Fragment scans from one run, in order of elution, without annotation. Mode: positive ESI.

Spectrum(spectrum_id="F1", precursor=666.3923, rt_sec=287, mzs=np.array([649.307,155.071,650.308,173.081,111.043,127.074,217.109,651.313,113.060,133.086,156.078,528.246,645.338,663.405,114.065,124.080,199.095,537.333,337.117,490.217,628.423,169.106,274.188,102.069,115.057,149.008,195.084,398.848]), intensities=np.array([100,77,43,24,22,13,12,9,7,7,7,7,6,6,5,5,5,5,5,5,5,5,5,5,5,5,5,5]))

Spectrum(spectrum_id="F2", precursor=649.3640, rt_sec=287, mzs=np.array([337.107,155.069,111.043,338.105,605.271,217.108,127.076,133.088,606.280,156.075,335.216,321.201,173.082,527.236,281.159,287.160,337.204,188.102,407.206,234.154,338.235,367.180,584.691,605.347,151.063,199.123,208.136,333.204]), intensities=np.array([100,42,31,25,17,16,15,14,14,13,13,12,12,12,11,11,10,10,10,9,9,9,9,9,9,9,9,9]))

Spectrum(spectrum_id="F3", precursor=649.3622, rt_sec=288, mzs=np.array([337.103,155.071,338.110,649.356,335.218,146.094,407.205,365.139,338.871,605.278,162.131,461.259,177.113,188.112,243.151,378.068,113.059,150.948,305.130,436.238,155.093,261.128,265.134,339.937,455.262,159.080,173.030,566.261]), intensities=np.array([100,27,20,15,14,10,10,8,7,7,6,6,6,6,6,6,6,6,6,6,5,5,5,5,5,5,5,5]))

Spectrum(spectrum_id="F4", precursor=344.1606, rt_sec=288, mzs=np.array([163.076,240.234,105.033,164.078,291.189,342.229,273.060,304.138,190.139,313.108,183.171,185.106,167.111,173.033,228.124,244.072,243.014,247.204,324.145,94.865,197.049,253.097,305.259,319.153]), intensities=np.array([100,15,15,11,8,8,5,5,5,5,5,5,5,5,5,5,5,5,5,4,4,4,4,4]))

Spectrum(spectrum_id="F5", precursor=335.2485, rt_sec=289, mzs=np.array([149.061,150.063,333.206,317.203,262.111,183.137,300.873,201.151,127.113,226.119,314.055,219.079,174.102,207.134,277.212,320.235,99.082,151.066,177.121,194.079,211.084,236.124,242.005,280.229,324.188,105.031,184.149,229.143]), intensities=np.array([100,65,32,30,25,24,24,22,21,21,21,21,20,20,20,20,19,19,19,19,19,19,19,19,19,18,18,18]))

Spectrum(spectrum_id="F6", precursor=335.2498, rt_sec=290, mzs=np.array([333.203,149.056,150.063,319.186,106.039,105.034,216.079,95.086,163.115,172.098,214.079,253.085,257.175,293.211,328.671,295.069,116.997,273.063,190.054,205.118,227.166,291.161,314.157,141.084,183.096,259.175,262.138,296.156]), intensities=np.array([100,30,25,24,21,17,16,15,13,13,13,13,13,13,13,12,12,12,11,11,11,11,11,11,11,11,11,11]))

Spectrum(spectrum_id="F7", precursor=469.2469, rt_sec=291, mzs=np.array([409.179,261.108,449.350,410.186,435.272,171.103,123.048,277.149,233.076,264.196,279.158,351.221,435.217,442.427,95.089,147.117,199.089,219.071,262.122,279.125,321.013,349.170,105.071,119.086,176.146,241.149,261.189,343.263]), intensities=np.array([100,40,24,22,22,21,21,19,19,19,18,18,18,18,17,17,17,17,17,17,17,17,16,16,16,16,16,16]))

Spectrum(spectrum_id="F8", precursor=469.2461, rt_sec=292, mzs=np.array([409.179,295.191,119.085,261.107,451.291,349.160,317.174,344.144,121.104,227.118,337.168,369.167,433.260,267.139,383.173,401.190,438.250,107.083,223.133,235.141,249.149,270.192,290.148,147.113,177.161,194.115,250.107,308.205]), intensities=np.array([100,49,47,42,41,25,24,24,23,23,23,23,23,23,23,23,23,22,22,22,22,22,22,21,21,21,21,21]))

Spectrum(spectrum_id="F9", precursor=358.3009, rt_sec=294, mzs=np.array([163.076,105.034,159.078,341.244,323.230,184.177,170.088,342.245,358.302,263.095,114.052,121.062,205.092,297.256,178.997,356.273,151.991,249.014,261.115,114.074,183.176,97.068,141.080,194.096,287.175,341.203,119.086,129.055]), intensities=np.array([100,35,27,18,10,8,8,8,7,7,6,6,6,6,6,6,6,6,6,5,5,5,5,5,5,5,5,5]))

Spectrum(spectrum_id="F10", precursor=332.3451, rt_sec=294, mzs=np.array([149.059,105.033,294.280,150.063,279.234,315.203,106.039,279.205]), intensities=np.array([100,13,12,8,6,5,5,4]))

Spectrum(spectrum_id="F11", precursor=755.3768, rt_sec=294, mzs=np.array([195.117,142.075,170.107,614.287,640.331,254.152,335.153,107.083,155.082,582.337,455.198,515.230,125.066,365.141,394.448,753.472,469.012,168.110,264.076,91.054,183.115,194.099,313.180,649.836,297.167,493.975,159.115,374.885]), intensities=np.array([100,43,42,42,42,38,38,36,36,35,34,33,32,32,31,31,30,29,28,27,27,27,27,27,26,26,25,25]))

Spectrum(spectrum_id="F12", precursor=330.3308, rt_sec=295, mzs=np.array([149.060,130.049,105.033,150.058,294.271,110.062,277.211,197.016,261.107,137.135,271.043,293.221,183.128,191.152,200.204,279.239,92.060,112.082,147.075,176.986,229.121,276.262,311.186,111.078,113.133,165.125,253.170,275.196]), intensities=np.array([100,47,35,14,13,10,10,9,9,9,9,9,9,9,9,9,8,8,8,8,8,8,8,8,8,8,8,8]))

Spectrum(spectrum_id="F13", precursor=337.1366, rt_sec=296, mzs=np.array([335.217,335.186,321.171,211.095,279.155,216.146,285.066,235.004,261.045,320.230,222.973,239.183,279.125,287.202,297.122,303.161,153.086,199.092,215.025,307.061,157.082,197.007,208.142,163.082,239.146,294.182,315.116,176.138]), intensities=np.array([100,68,43,41,41,33,33,32,32,32,30,30,30,30,30,30,29,29,29,29,28,28,28,26,26,26,26,25]))

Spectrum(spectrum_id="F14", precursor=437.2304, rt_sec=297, mzs=np.array([435.271,155.110,141.118,368.133,193.122,233.083,121.102,181.116,191.108,298.045,318.684,400.255,105.068,275.130,295.186,431.686,197.058,197.130,266.161,269.092,328.171,381.078,99.070,123.117,259.172,261.122,308.188,387.212]), intensities=np.array([100,58,56,52,50,50,48,48,48,48,48,48,46,46,46,46,44,44,44,44,44,44,42,42,42,42,42,42]))

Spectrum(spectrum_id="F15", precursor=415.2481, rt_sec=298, mzs=np.array([119.086,135.079,120.087,150.956,290.134,409.151,107.050,147.082,265.089,273.122,350.682,381.269,210.963,383.238,92.056,105.071,185.111,281.169,358.834,363.258,99.046,133.068,184.004,91.050,136.087,139.112,157.105,199.114]), intensities=np.array([100,13,12,8,7,7,7,7,7,7,7,7,7,7,7,7,7,7,7,7,6,6,6,6,6,6,6,6]))

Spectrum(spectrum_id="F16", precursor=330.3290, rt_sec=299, mzs=np.array([149.060,105.033,293.204,294.277,150.062,275.199,135.112,133.105,107.046,161.130,171.100,239.094,312.283,264.273,109.065,165.097,180.116,183.109,314.178,139.004,93.064,131.082,194.163,253.170,295.233,127.075,155.108,223.068]), intensities=np.array([100,24,16,16,13,10,7,7,7,7,7,7,7,6,6,6,6,6,6,6,5,5,5,5,5,5,5,5]))

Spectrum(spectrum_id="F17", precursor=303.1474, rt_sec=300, mzs=np.array([181.084,174.990,301.142,226.083,285.221,287.208,149.139,274.000,151.117,161.944,191.980,197.077,164.117,182.085,251.200,139.077,149.061,151.078,179.143,163.079,181.054,211.000,263.121,123.110,138.127,156.995,215.145,241.025]), intensities=np.array([100,90,87,77,74,74,72,69,64,64,62,62,59,59,59,56,56,56,56,54,54,54,54,51,49,49,49,49]))

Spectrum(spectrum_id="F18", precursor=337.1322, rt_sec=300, mzs=np.array([335.221,247.091,301.181,313.195,315.060,317.184,151.079,257.242,247.170,157.055,161.092,319.231,335.039,335.268,116.999,178.979,150.941,151.109,319.188,335.179]), intensities=np.array([100,26,20,18,18,18,16,16,15,14,14,14,14,14,14,14,13,13,13,13]))

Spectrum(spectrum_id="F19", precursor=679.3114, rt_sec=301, mzs=np.array([365.137,337.104,366.138,338.109,367.140,220.810,677.420,266.096,571.501,232.123,613.351,102.065,183.077,104.966,189.035,221.132,237.167,262.115,269.209,435.211,677.327,133.086,297.165,311.032,353.076,427.745,551.309,661.377]), intensities=np.array([100,39,24,21,18,9,7,7,7,6,6,6,6,6,6,6,6,6,6,6,6,5,5,5,5,5,5,5]))

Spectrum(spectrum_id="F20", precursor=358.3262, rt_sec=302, mzs=np.array([163.076,105.032,277.222,164.079,263.198,221.134,155.107,219.112,115.087,278.216,337.697,93.074,155.157,219.176,285.177,316.080,325.205,133.973,291.161,106.039,180.071,204.103,232.211,293.207,305.206,333.200,347.075,177.124]), intensities=np.array([100,14,12,11,9,8,8,8,8,7,7,7,7,7,7,7,7,7,7,6,6,6,6,6,6,6,6,6]))

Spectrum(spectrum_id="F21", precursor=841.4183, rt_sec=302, mzs=np.array([279.171,381.160,337.113,206.116,221.131,838.411,209.084,137.061,126.062,129.077,355.239,354.160,572.314,141.089,373.209,131.085,191.113,374.966,397.198,517.244,584.258,683.352,132.086,144.084,161.097,278.146,157.095,178.104]), intensities=np.array([100,68,65,59,52,48,45,39,38,38,38,37,37,35,35,34,34,34,34,34,34,34,32,32,32,32,31,31]))

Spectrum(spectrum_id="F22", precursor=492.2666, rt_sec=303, mzs=np.array([149.060,117.090,193.086,341.103,105.033,194.088,265.106,399.147,211.096,475.203,149.021,342.109,106.037,359.211,289.133,476.195,404.795,426.710,118.094,127.070,375.182,97.060,350.160,457.309,459.275,473.313,327.123,422.232]), intensities=np.array([100,67,60,45,30,12,11,11,10,10,10,10,9,9,8,8,7,7,7,7,7,7,7,7,7,7,7,7]))

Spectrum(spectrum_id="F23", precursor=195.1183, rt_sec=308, mzs=np.array([167.069,149.060,105.034,123.042,193.103,168.076,121.030,122.876,124.968,135.117,107.089,123.083,139.004,95.048,139.108,176.094,193.122,96.056,142.971,152.018,177.090]), intensities=np.array([100,22,18,18,14,13,11,11,11,11,10,10,10,9,9,9,9,9,8,8,6]))

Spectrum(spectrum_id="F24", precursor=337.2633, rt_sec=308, mzs=np.array([335.219,257.108,313.196,105.037,231.052,263.076,197.016,327.210,119.093,212.102,247.117,258.187,91.054,95.086,231.173,261.147,277.222,164.087,165.092,192.998,277.013]), intensities=np.array([100,22,18,16,16,16,15,15,15,15,15,15,14,14,14,14,14,13,13,13,13]))

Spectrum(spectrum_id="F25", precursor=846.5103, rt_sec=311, mzs=np.array([437.193,415.211,119.086,416.215,432.236,135.080,438.196,107.087,120.089,433.241,281.139,417.209,117.068,843.351]), intensities=np.array([100,77,37,26,22,16,9,8,8,6,6,6,6,4]))

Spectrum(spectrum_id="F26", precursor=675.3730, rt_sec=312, mzs=np.array([437.194,365.136,438.197,337.102,338.111,366.142,422.179,439.195,502.790,190.004,212.082,144.107,167.134,435.234,637.251,675.374,122.088,186.092,199.128,256.083,401.668,417.701,432.889,589.315,116.072,227.056,251.963,441.202]), intensities=np.array([100,45,40,19,9,9,7,7,6,6,6,6,5,5,5,5,5,5,5,5,5,5,5,5,5,5,5,5]))

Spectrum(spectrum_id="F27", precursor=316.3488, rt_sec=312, mzs=np.array([149.060,105.032,150.062,314.324,263.237,123.084,281.215,191.145,203.059,113.095,297.047,149.032,237.191,238.037,277.205,282.230,118.025,123.117,197.982,251.234,280.229,282.280,155.112,163.140,304.124,103.050,147.077,149.958]), intensities=np.array([100,47,31,18,15,14,14,12,12,12,12,11,11,11,11,11,11,11,11,11,11,11,10,10,10,10,10,10]))

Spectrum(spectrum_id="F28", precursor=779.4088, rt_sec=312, mzs=np.array([437.192,438.195,365.130,303.121,439.197,171.126,534.291,576.827,777.431,502.684,163.072,395.729,417.222,133.098,149.097,211.066,283.062,326.131,445.166,606.423,723.295,159.120,167.067,195.117,363.110,239.189,291.908,328.960]), intensities=np.array([100,27,16,8,7,7,7,7,6,6,6,6,6,6,6,6,6,6,6,6,6,5,5,5,5,5,5,5]))

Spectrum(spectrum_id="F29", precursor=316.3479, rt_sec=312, mzs=np.array([149.059,105.032,150.062,106.036,184.120,219.937,273.119,279.236,227.083,276.107,107.087,268.088,98.056,113.101,217.194,223.071,227.176,301.294,215.160,276.022,117.066,163.077,280.240,279.125,279.197]), intensities=np.array([100,38,33,16,11,11,11,11,10,10,10,10,9,9,9,9,9,9,8,8,8,8,8,7,6]))

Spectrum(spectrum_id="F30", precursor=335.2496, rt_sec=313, mzs=np.array([150.060,333.200,149.060,315.120,195.100,203.884,107.087,153.103,249.105,281.122,312.707,109.001,109.021,127.113,291.189,324.819,156.144,160.991,183.074,233.142,298.220,151.063,181.124,247.088,293.216,306.201,253.718,271.118]), intensities=np.array([100,51,46,37,31,28,25,25,24,24,24,23,23,23,23,23,22,22,22,22,22,21,21,21,21,21,20,20]))

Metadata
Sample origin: Homo sapiens
Mass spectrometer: maXis
Run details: material: skin swab
Dataset: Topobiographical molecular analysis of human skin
